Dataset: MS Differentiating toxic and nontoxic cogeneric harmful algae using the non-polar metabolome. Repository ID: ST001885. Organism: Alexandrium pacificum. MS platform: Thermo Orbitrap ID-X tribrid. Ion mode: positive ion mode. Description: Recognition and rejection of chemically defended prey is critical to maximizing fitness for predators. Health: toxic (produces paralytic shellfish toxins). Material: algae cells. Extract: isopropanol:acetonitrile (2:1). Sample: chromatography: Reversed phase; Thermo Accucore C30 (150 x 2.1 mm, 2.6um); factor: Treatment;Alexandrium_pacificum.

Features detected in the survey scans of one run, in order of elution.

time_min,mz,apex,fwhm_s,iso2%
3.41,455.468,4.1e5,7,-
3.42,854.583,2.3e6,6,15
3.42,173.449,4.9e5,5,-
3.42,1190.231,3.9e5,4,-
3.43,441.453,2.2e6,6,5
3.43,859.539,5.9e5,4,-
3.44,616.461,1.6e6,4,12
3.44,843.755,5.3e5,6,24
3.44,443.476,9.6e5,6,-
3.44,536.588,6.8e5,8,-
3.44,581.439,4.9e5,3,-
3.44,496.509,4.5e5,6,-
3.44,600.520,4.1e5,6,-
3.44,633.487,3.9e5,3,-
3.45,605.476,8.5e5,6,-
3.45,628.551,6.8e5,4,-
3.45,576.483,5.8e5,4,-
3.45,547.472,5.5e5,5,-
3.45,837.583,5.3e5,2,-
3.46,884.555,3.2e6,4,15
3.46,780.620,2.0e6,3,10
3.46,636.629,6.4e5,3,-
3.46,814.619,5.0e5,4,-
3.46,954.703,4.6e5,6,28
3.46,650.645,4.2e5,4,-
3.47,853.579,2.4e6,4,-
3.47,631.433,1.9e6,3,11
3.47,774.588,1.6e6,6,18
3.47,603.460,1.5e6,4,8
3.47,866.578,1.0e6,3,12
3.47,478.389,7.4e5,4,-
3.47,566.551,6.0e5,6,-
3.47,524.540,4.8e5,4,-
3.47,596.561,4.0e5,5,-
3.47,875.560,3.8e5,3,-
3.48,655.433,1.8e6,4,8
3.48,668.583,8.3e5,6,-
3.48,563.467,7.8e5,2,-
3.48,609.451,6.4e5,3,-
3.48,695.486,6.3e5,19,-
3.48,682.598,5.5e5,5,-
3.48,540.499,3.9e5,4,-
3.49,654.509,3.4e6,4,10
3.49,899.672,2.3e6,3,18
3.49,638.478,1.5e6,4,7
3.49,824.604,8.3e5,4,-
3.49,698.557,5.1e5,3,-
3.49,854.602,3.8e5,5,-
3.50,718.562,2.4e6,4,12
3.50,581.478,1.8e6,4,5
3.50,812.555,1.3e6,4,21
3.50,837.584,9.3e5,4,22
3.50,633.451,5.1e5,4,-
3.51,598.504,2.4e6,4,29
3.51,789.479,2.4e6,5,16
3.51,835.568,2.1e6,6,-
3.51,572.467,1.3e6,4,-
3.51,1585.067,1.1e6,3,42
3.51,1551.014,9.8e5,3,52
3.51,1568.041,5.0e5,3,51
3.52,716.546,1.1e6,5,-
3.52,798.588,8.5e5,4,-
3.52,766.547,7.6e5,4,-
3.52,646.505,4.0e5,3,-
3.52,392.288,3.9e5,8,-
3.53,744.577,6.5e5,4,-
3.53,745.581,5.1e5,3,-
3.54,811.462,6.6e5,6,-
3.54,624.481,6.5e5,4,-
3.54,792.562,5.1e5,4,-
3.54,852.595,4.0e5,7,-
3.55,622.504,1.8e6,4,9
3.55,702.567,4.5e5,9,-
3.55,674.536,4.2e5,6,-
3.55,810.541,2.4e6,5,32
3.55,724.513,5.3e5,6,-
3.55,644.486,4.6e5,3,-
3.55,930.615,4.1e5,3,-
3.57,736.594,1.2e6,3,-
3.57,820.551,4.0e5,3,-
3.58,1094.683,1.4e6,5,25
3.58,821.270,6.0e5,4,-
3.58,813.607,4.2e5,12,-
3.58,809.039,3.8e5,3,-
3.59,614.478,7.3e5,4,-
3.59,808.049,7.2e5,3,-
3.59,588.462,5.6e5,6,-
3.60,807.574,2.7e6,4,12
3.60,762.528,1.5e6,3,-
3.60,750.528,9.4e5,3,-
3.60,173.449,8.1e5,5,-
3.60,796.570,5.6e5,3,-
3.60,1361.009,4.9e5,2,-
3.60,615.481,4.9e5,3,-
3.61,900.560,1.5e6,4,-
3.61,173.448,9.6e5,4,-
3.61,812.605,9.1e5,2,-
3.61,849.583,7.2e5,7,-
3.61,609.451,5.8e5,4,-
3.61,770.593,4.2e5,5,-
